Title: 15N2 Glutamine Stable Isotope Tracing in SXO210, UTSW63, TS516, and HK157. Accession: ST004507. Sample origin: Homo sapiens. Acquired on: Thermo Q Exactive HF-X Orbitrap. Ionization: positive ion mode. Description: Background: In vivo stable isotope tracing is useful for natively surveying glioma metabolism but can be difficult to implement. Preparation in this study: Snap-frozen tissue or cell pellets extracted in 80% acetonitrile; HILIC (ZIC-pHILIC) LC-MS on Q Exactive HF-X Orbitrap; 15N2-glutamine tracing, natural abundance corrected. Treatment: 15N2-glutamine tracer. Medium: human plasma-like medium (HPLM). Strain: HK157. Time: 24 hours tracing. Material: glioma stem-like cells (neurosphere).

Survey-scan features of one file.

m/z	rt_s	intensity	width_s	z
317.987	808	7.7e4	80	-
465.142	808	6.9e4	23	-
75.056	808	6.6e4	18	-
83.061	808	5.2e4	6	-
706.767	808	4.8e4	69	-
180.903	808	4.8e4	15	-
376.899	808	4.8e4	35	-
318.933	808	3.8e4	65	-
300.859	808	3.7e4	22	-
352.936	808	3.5e4	85	-
299.942	808	3.3e4	76	-
157.108	808	3.3e4	13	-
160.096	808	3.1e4	9	-
131.129	808	2.6e4	8	-
114.102	808	2.4e4	19	-
298.943	810	3.2e5	132	-
130.097	810	2.8e5	22	-
280.982	810	1.2e5	103	-
225.042	810	9.0e4	54	-
96.044	810	6.1e4	20	-
391.875	810	5.4e4	62	-
434.866	810	4.7e4	29	-
470.788	810	4.4e4	30	-
494.848	810	4.0e4	74	-
168.945	810	3.2e4	16	-
121.101	810	2.9e4	22	-
157.097	810	2.8e4	9	-
438.883	810	2.4e4	14	-
176.115	811	1.9e5	22	-
190.071	811	4.9e4	56	-
72.081	811	3.6e4	36	-
398.849	811	3.6e4	48	-
480.851	811	2.8e4	20	-
178.986	811	2.8e4	16	-
274.943	811	2.4e4	7	-
391.910	812	1.2e5	102	-
175.113	812	9.1e4	18	-
170.096	812	6.9e4	39	-
496.867	812	6.4e4	34	-
357.926	812	5.4e4	10	-
219.082	812	5.2e4	14	-
166.086	812	4.1e4	56	-
297.081	812	3.7e4	70	-
144.982	812	3.3e4	65	-
171.132	812	2.8e4	13	-
456.811	812	2.4e4	18	-
109.065	812	2.4e4	9	-
172.096	812	2.4e4	40	-
175.122	813	2.3e5	25	-
175.124	813	2.2e5	15	-
175.125	813	1.2e5	5	-
224.830	813	9.1e4	15	-
197.100	813	8.9e4	21	-
406.850	813	7.0e4	77	-
146.925	813	4.5e4	20	-
125.107	813	3.9e4	30	-
97.065	813	2.9e4	17	-
171.112	814	2.2e5	92	-
175.161	814	2.0e5	19	-
378.899	814	8.7e4	90	-
74.097	814	7.8e4	7	-
122.096	814	4.0e4	29	-
412.888	814	3.7e4	26	-
239.138	814	2.5e4	43	-
148.060	814	2.4e4	12	-
175.114	815	1.7e5	14	-
377.933	815	4.5e4	39	-
224.062	815	4.4e4	12	-
150.026	815	3.7e4	37	-
175.129	815	3.6e4	17	-
281.050	815	3.0e4	22	-
266.865	815	2.8e4	60	-
260.906	815	2.8e4	33	-
118.110	815	2.8e4	77	-
404.175	815	2.5e4	15	-
334.959	816	9.0e4	102	-
175.106	816	6.1e4	23	-
159.076	816	5.7e4	6	-
262.977	816	4.2e4	47	-
128.081	816	3.5e4	9	-
115.094	816	3.1e4	12	-
313.113	816	2.4e4	34	-
257.932	818	1.1e5	10	-
262.887	818	5.6e4	9	-
228.231	818	4.2e4	21	-
276.195	818	3.9e4	32	-
110.060	818	3.6e4	86	-
449.112	818	3.2e4	7	-
300.860	818	3.2e4	71	-
175.108	818	3.2e4	19	-
370.121	818	3.0e4	55	-
159.095	818	2.3e4	10	-
275.977	819	2.1e5	82	-
122.056	819	7.4e4	32	-
554.814	819	6.8e4	58	-
376.837	819	5.0e4	58	-
89.086	819	2.5e4	87	-
517.863	819	2.4e4	53	-
375.936	820	3.3e5	173	-
95.060	820	3.1e5	355	-
